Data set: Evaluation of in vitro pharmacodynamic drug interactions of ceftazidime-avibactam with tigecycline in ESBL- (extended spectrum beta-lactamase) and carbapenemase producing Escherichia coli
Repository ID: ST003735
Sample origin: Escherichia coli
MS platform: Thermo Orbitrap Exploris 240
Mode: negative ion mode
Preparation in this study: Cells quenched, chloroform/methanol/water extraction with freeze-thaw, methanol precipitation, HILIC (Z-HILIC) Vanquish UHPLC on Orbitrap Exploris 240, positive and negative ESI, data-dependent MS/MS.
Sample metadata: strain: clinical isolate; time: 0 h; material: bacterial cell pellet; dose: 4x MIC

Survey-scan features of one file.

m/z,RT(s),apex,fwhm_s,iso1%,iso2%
71.0139,52,1.5e5,6,-,-
353.1377,52,1.4e5,4,-,-
183.0220,52,1.4e5,4,-,-
237.1134,52,1.4e5,6,-,-
267.1238,52,1.1e5,6,-,-
143.1079,52,1.9e6,3,-,-
213.1498,52,1.6e6,3,13,-
249.1134,52,1.4e6,4,15,-
209.1549,52,1.3e6,4,-,-
662.4769,52,9.9e5,5,47,11
155.1080,52,7.9e5,3,-,-
363.1851,52,7.3e5,2,-,-
275.1403,52,6.2e5,3,-,-
277.1229,52,6.1e5,6,-,-
241.1447,52,5.2e5,11,-,-
199.1342,52,5.1e5,3,-,-
315.1815,52,4.5e5,4,-,-
187.1342,52,4.4e5,3,-,-
263.1290,52,4.3e5,3,-,-
494.2891,52,3.9e5,2,-,-
201.1134,52,3.3e5,5,-,-
173.1185,52,3.2e5,8,-,-
492.2737,52,3.1e5,3,-,-
465.2820,52,2.9e5,2,-,-
251.0594,52,2.7e5,4,-,-
425.2508,52,2.7e5,3,-,-
632.4295,52,2.7e5,3,-,-
343.2130,52,2.5e5,5,-,-
259.1089,52,2.4e5,9,-,-
215.1290,52,2.2e5,2,-,-
415.1747,52,2.0e5,7,-,-
201.0771,52,1.7e5,3,-,-
476.2789,52,1.7e5,3,-,-
360.2397,52,1.6e5,3,-,-
228.1243,52,1.5e5,3,-,-
267.0720,52,1.4e5,5,-,-
431.2291,52,1.3e5,7,-,-
167.1079,52,1.3e5,2,-,-
674.4758,52,1.3e5,4,-,-
205.1447,52,1.2e5,7,-,-
203.1291,52,1.1e5,5,-,-
61.9884,53,1.9e6,8,-,-
186.1138,53,2.6e5,7,-,-
299.1614,53,1.5e5,4,-,-
197.0933,53,1.1e5,3,-,-
351.1853,54,1.7e5,4,-,-
136.8633,54,1.5e5,8,-,-
191.0200,54,1.0e5,3,-,-
185.1185,54,2.7e5,9,-,-
306.0768,54,2.6e5,6,-,-
134.8663,54,1.4e5,11,-,-
342.2402,55,1.3e6,7,21,-
390.1808,55,8.5e5,4,17,35
354.2040,55,6.0e5,6,17,-
417.1998,55,2.9e5,7,-,-
200.0930,55,2.0e5,7,-,-
439.2931,55,1.8e5,9,-,-
285.1457,55,1.5e5,6,-,-
217.0032,55,1.4e5,8,-,-
285.1822,55,1.0e5,3,-,-
278.1530,55,8.5e4,4,-,-
141.0171,56,1.5e6,19,6,-
378.2172,56,1.0e6,6,17,30
171.1029,56,6.3e5,13,11,-
313.0997,56,6.3e5,7,-,-
271.1665,56,3.8e5,6,-,-
201.0257,56,3.2e5,8,-,-
372.1605,56,2.4e5,6,40,-
202.9966,56,8.5e4,7,-,-
165.0229,56,5.9e5,11,7,-
340.1189,56,2.6e5,9,-,-
200.9996,56,1.8e5,10,-,-
166.9839,56,1.4e5,11,-,-
127.0014,56,1.1e5,24,-,-
133.0144,56,8.7e4,8,-,-
208.9348,57,5.1e5,11,-,-
112.9857,57,3.2e5,13,-,-
210.9318,57,2.0e5,10,-,-
250.9817,57,1.7e5,10,-,-
315.0967,57,1.6e5,8,-,-
220.9712,57,1.3e5,7,-,-
252.9787,57,8.1e4,9,-,-
405.2361,58,2.2e5,7,19,-
187.0978,58,1.1e5,11,-,-
475.2696,58,1.1e5,7,-,-
403.1841,59,1.6e6,4,15,2
129.0559,59,8.3e5,9,6,-
374.1728,59,3.5e5,4,20,-
408.1372,59,2.2e5,7,-,-
410.1495,59,2.2e5,5,30,41
334.1776,59,1.5e5,4,-,-
277.1559,59,1.3e5,6,-,-
257.1508,59,1.2e5,6,-,-
199.0978,59,1.1e5,15,-,-
392.2198,59,1.1e5,4,-,-
370.1545,59,1.1e5,4,-,-
287.1250,59,8.8e4,7,-,-
437.1683,59,8.5e4,4,-,-
249.1358,59,5.2e5,8,12,-
243.1715,59,3.9e5,8,10,-
350.1857,59,1.6e5,9,-,-
358.1450,59,1.1e5,3,-,-
285.1125,59,9.9e4,10,-,-
394.1215,59,8.3e4,4,-,-
314.2088,60,3.2e5,9,18,-
330.2038,60,1.7e5,9,23,-
377.2048,60,8.6e4,7,-,-
89.0245,61,2.1e5,48,-,-
133.9919,61,1.6e5,18,-,-
277.0598,61,1.0e5,11,-,-
286.9121,61,9.9e4,9,-,-
158.9393,61,8.9e4,19,-,-
136.8634,61,8.4e4,14,-,-
163.0403,62,1.4e5,7,12,-
172.9581,63,4.9e5,21,-,-
241.1195,64,1.4e5,9,18,-
171.8320,65,2.1e5,21,-,-
61.0181,66,2.1e6,7,-,-
169.8338,66,5.0e5,21,-,-
194.9060,67,1.5e6,8,-,-
106.0412,67,7.0e5,4,-,-
192.9115,68,8.4e4,13,-,-
195.9060,68,2.6e5,13,11,-
61.0182,69,2.0e6,4,-,-
111.0201,69,7.1e5,4,-,-
328.1688,69,1.7e5,16,21,35
65.0146,70,7.0e5,3,-,-
236.9530,70,2.7e5,14,-,-
111.0201,73,1.8e6,4,-,-
146.9661,74,1.9e5,16,-,-
160.9357,75,8.6e4,10,-,-
131.0364,76,2.3e5,4,-,-
254.9611,76,9.0e4,12,-,-
239.1263,76,2.0e5,4,-,-
253.1114,76,1.9e5,4,-,-
232.9248,77,2.0e6,9,-,-
256.9613,77,1.6e6,7,-,-
172.9581,77,1.4e6,7,-,-
292.8917,77,1.0e6,7,-,-
310.9022,77,9.3e5,7,-,-
196.9945,77,6.2e5,9,-,-
94.9807,77,4.7e5,21,-,-
334.9388,77,4.2e5,8,18,13
154.9476,77,3.8e5,8,-,-
233.9244,77,3.0e5,10,-,-
314.9280,77,2.3e5,9,-,-
257.9608,77,2.3e5,7,-,-
221.0309,77,1.9e5,7,-,-
234.9216,77,1.8e5,9,-,-
374.8952,77,1.6e5,9,-,-
258.9579,77,1.5e5,7,-,-
173.9577,77,1.5e5,6,-,-
311.9018,77,1.5e5,8,-,-
338.9644,77,1.3e5,6,-,-
312.8992,77,1.2e5,7,-,-
246.9405,77,1.1e5,6,-,-
299.0082,77,1.1e5,12,-,-
316.9280,77,1.1e5,11,-,-
294.8884,77,1.0e5,9,-,-
330.9021,77,8.1e4,7,-,-
352.2135,78,2.8e5,26,-,-
292.9461,78,2.8e5,9,-,-
293.8912,78,2.3e5,5,-,-
351.2214,78,2.0e5,20,-,-
130.9443,78,2.0e5,27,-,-
284.2677,78,1.9e5,22,-,-
280.9976,78,1.8e5,6,-,-
379.2529,78,1.3e5,18,-,-
316.9824,78,1.2e5,8,-,-
434.8618,78,1.2e5,7,-,-
111.0172,78,1.2e5,3,-,-
342.9984,78,1.1e5,11,-,-
370.8694,78,9.8e4,10,-,-
174.9549,78,9.4e4,11,-,-
179.0383,78,4.5e5,22,12,-
100.9337,78,2.7e5,31,-,-
293.1799,78,2.0e5,6,-,-
337.2059,78,1.2e5,19,-,-
298.1299,78,1.0e5,26,-,-
746.5054,78,8.2e4,11,-,-
140.9863,78,8.2e4,9,-,-
255.1002,79,2.3e5,9,-,-
253.1039,79,8.8e4,8,-,-
129.0559,79,1.1e6,8,-,-
119.0171,79,7.5e5,21,-,-
336.8988,79,1.2e5,16,-,-
237.0896,80,5.0e5,8,-,-
217.0733,80,8.3e4,7,-,-
265.1481,81,7.9e5,21,16,-
309.1746,81,2.2e5,11,-,-
112.0169,81,1.5e5,6,-,-
209.0582,81,8.5e4,7,-,-
174.0868,81,8.1e4,2,-,-
339.2003,81,1.6e6,19,23,5
75.0088,81,1.5e5,21,-,-
223.0284,81,8.1e4,16,-,-
136.9913,82,1.6e5,20,-,-
327.1805,82,1.5e5,13,-,-
199.0985,82,9.8e4,9,-,-
284.1268,82,9.0e4,7,-,-
238.1100,82,8.1e4,7,-,-
101.0609,83,1.2e6,15,-,-
225.1110,83,1.8e5,4,-,-
156.0015,83,1.4e5,19,-,-
239.0960,83,1.1e5,4,-,-
305.2158,83,8.8e4,14,-,-
145.0521,84,1.6e6,4,-,-
131.0365,84,9.0e5,6,-,-
155.1080,84,2.3e5,4,-,-
313.1648,84,2.1e5,14,-,-
106.0436,84,1.9e5,7,-,-
61.9893,84,1.6e5,6,-,-
99.0201,84,8.3e5,3,-,-
245.0294,84,6.1e5,15,-,-
117.9288,84,1.8e5,23,-,-
121.0283,84,1.4e5,7,-,-
117.0208,84,1.4e5,9,-,-
263.1290,84,1.4e5,4,-,-
98.0361,84,1.3e5,7,-,-
64.0068,84,1.1e5,6,-,-
84.0092,84,1.0e5,13,-,-
97.0045,84,9.8e4,6,-,-
160.0711,84,9.0e4,9,-,-
326.1880,85,5.1e5,15,-,-
261.0033,85,1.7e5,12,-,-
235.1216,85,1.3e5,25,-,-
299.2594,85,9.0e4,9,-,-
199.9528,85,8.4e4,7,-,-
185.1549,86,2.3e5,23,-,-
293.1633,86,1.3e5,4,-,-
162.9826,86,1.1e5,12,-,-
693.4741,86,9.8e4,7,-,-
114.9342,86,9.1e4,21,-,-
169.1236,86,8.1e4,4,-,-
66.0098,86,2.0e6,2,-,-
297.1531,86,1.3e6,10,19,-
98.0249,86,3.3e5,11,-,-
271.2281,86,1.9e5,13,-,-
87.0088,86,1.3e5,22,-,-
94.0411,86,1.1e5,9,-,-
68.0255,86,1.0e5,4,-,-
169.0872,86,9.0e4,7,-,-
139.0514,86,8.8e4,9,-,-
135.0565,86,8.2e4,12,-,-
201.1134,87,2.4e5,4,-,-
291.2002,87,1.2e5,9,-,-
431.2114,87,9.5e4,4,-,-
108.0204,88,6.0e5,3,-,-
427.1856,88,4.4e5,6,24,-
375.1796,88,4.1e5,5,-,-
112.0171,88,1.7e5,7,-,-
356.1721,88,1.4e5,6,-,-
277.1845,88,1.3e5,9,-,-
609.3410,88,1.2e5,2,-,-
331.1498,88,1.2e5,3,-,-
323.1688,88,9.9e4,6,-,-
182.9888,88,9.8e4,28,-,-
381.2321,88,9.3e4,12,-,-
694.4862,88,8.3e4,10,-,-
140.0467,88,8.3e4,13,-,-
221.1548,88,1.7e6,6,16,-
184.0630,88,1.0e6,7,-,-
210.0787,88,9.4e5,6,-,-
211.0739,88,8.2e5,8,-,-
239.1052,88,8.0e5,6,-,-
175.0627,88,7.6e5,6,-,-
205.0732,88,7.6e5,8,-,-
174.0787,88,6.0e5,8,-,-
201.0896,88,5.2e5,6,-,-
216.0892,88,5.1e5,7,-,-
264.1004,88,5.0e5,6,-,-
187.0739,88,4.4e5,8,-,-
240.1005,88,4.4e5,6,-,-
190.0736,88,4.4e5,7,-,-
220.1465,88,4.2e5,5,13,-
204.0892,88,3.9e5,7,-,-
305.1271,88,3.9e5,6,-,-
243.1001,88,3.8e5,8,-,-
228.0893,88,3.7e5,7,-,-
156.0569,88,3.7e5,8,-,-
276.1005,88,2.9e5,7,-,-
200.0580,88,2.7e5,6,-,-
230.1048,88,2.7e5,9,-,-
329.1528,88,2.6e5,6,-,-
181.0522,88,2.6e5,8,-,-
187.0821,88,2.4e5,7,-,-
257.1158,88,2.2e5,6,-,-
268.1318,88,2.2e5,4,-,-
218.1049,88,2.2e5,8,-,-
176.0579,88,2.0e5,8,-,-
226.0737,88,2.0e5,8,-,-
290.1162,88,2.0e5,7,-,-
189.0896,88,2.0e5,7,-,-
215.0688,88,1.9e5,8,-,-
269.2124,88,1.9e5,8,-,-
242.1161,88,1.9e5,9,-,-
195.0678,88,1.9e5,8,-,-
317.1272,88,1.8e5,8,-,-
85.9997,88,1.8e5,20,-,-
270.1110,88,1.7e5,8,-,-
191.1080,88,1.7e5,3,-,-
240.0893,88,1.6e5,7,-,-
191.0576,88,1.5e5,8,-,-
267.1002,88,1.5e5,8,-,-
176.0831,88,1.4e5,16,-,-
229.1209,88,1.4e5,8,-,-
176.0467,88,1.2e5,17,-,-
308.1266,88,1.2e5,4,-,-
141.0923,88,1.1e5,3,-,-
119.0616,88,1.1e5,11,-,-
288.1005,88,1.0e5,4,-,-
166.0624,88,9.8e4,14,-,-
218.0685,88,9.7e4,17,-,-
219.0889,88,9.6e4,16,-,-
397.2271,88,9.1e4,19,-,-
162.0311,88,8.1e4,5,-,-
116.9287,89,1.6e6,21,-,-
467.1414,89,2.2e5,6,-,-
587.3592,89,2.0e5,4,-,-
391.1535,89,1.6e5,4,-,-
443.1597,89,1.4e5,6,-,-
233.1549,89,1.4e5,4,-,-
307.1588,89,1.1e5,8,-,-
224.0692,89,1.1e5,7,-,-
699.4788,89,8.7e4,14,-,-
129.0923,89,2.1e6,4,8,-
170.0474,89,3.8e5,7,-,-
197.0583,89,2.5e5,6,-,-
174.0423,89,1.7e5,7,-,-
227.0689,89,1.7e5,8,-,-
209.0583,89,1.6e5,5,-,-
185.0583,89,1.3e5,9,-,-
156.0318,89,1.0e5,7,-,-
183.0427,89,1.0e5,4,-,-
353.2167,89,9.5e4,22,-,-
88.0041,89,9.3e4,17,-,-
259.0951,89,8.6e4,7,-,-
112.0405,89,8.3e4,9,-,-
92.0255,90,1.8e6,4,-,-
157.0522,90,1.7e6,8,-,-
91.0302,90,1.6e6,6,-,-
131.0365,90,1.5e6,4,-,-
163.0627,90,1.5e6,8,7,-
109.0408,90,1.3e6,6,-,-
120.0569,90,1.2e6,5,-,-
121.0521,90,1.1e6,8,-,-
132.0569,90,1.1e6,6,8,30
147.0678,90,8.8e5,5,-,-
68.0143,90,8.8e5,9,-,-
82.0411,90,8.6e5,9,-,-
161.0835,90,5.8e5,8,-,-
116.0255,90,5.4e5,3,-,-
158.0474,90,5.2e5,8,-,-
134.0362,90,4.9e5,9,-,-
177.0784,90,4.8e5,18,-,-
187.0627,90,4.4e5,7,-,-
189.0784,90,4.4e5,6,-,-
136.0518,90,4.4e5,12,-,-
148.0518,90,4.3e5,12,-,-
97.0408,90,4.3e5,22,-,-
162.0787,90,4.3e5,7,-,-
144.0569,90,4.2e5,7,-,-
105.0460,90,4.1e5,6,-,-
135.0678,90,3.5e5,7,-,-
161.0471,90,3.4e5,9,-,-
311.1866,90,3.3e5,5,-,-
309.1705,90,3.3e5,6,-,-
150.0675,90,3.2e5,3,-,-
162.0675,90,3.0e5,17,-,-
160.0631,90,3.0e5,8,-,-
96.0568,90,3.0e5,6,-,-
164.0468,90,2.9e5,8,-,-
149.0471,90,2.8e5,6,-,-
123.0565,90,2.7e5,16,-,-
108.0568,90,2.7e5,4,-,-
146.0725,90,2.6e5,8,-,-
249.0896,90,2.5e5,7,-,-
119.0364,90,2.3e5,9,-,-
160.0518,90,2.2e5,17,-,-
159.0314,90,2.1e5,8,-,-
119.0252,90,1.8e5,6,-,-
165.0783,90,1.8e5,8,-,-
135.0314,90,1.7e5,9,-,-
81.0459,90,1.6e5,9,-,-
199.0820,90,1.6e5,6,-,-
203.0940,90,1.6e5,18,-,-
174.0675,90,1.5e5,8,-,-
230.0685,90,1.4e5,9,-,-
178.0624,90,1.4e5,17,-,-
172.0518,90,1.1e5,6,-,-
175.0991,90,1.0e5,14,-,-
244.0842,90,8.5e4,16,-,-
309.1532,90,8.3e4,7,-,-
133.0521,91,1.6e6,5,-,-
159.0678,91,1.5e6,7,10,-
130.0412,91,1.1e6,5,8,-
118.0412,91,9.0e5,6,-,-
124.0518,91,9.0e5,9,-,-
90.0099,91,9.0e5,3,-,-
67.0302,91,7.8e5,9,-,-
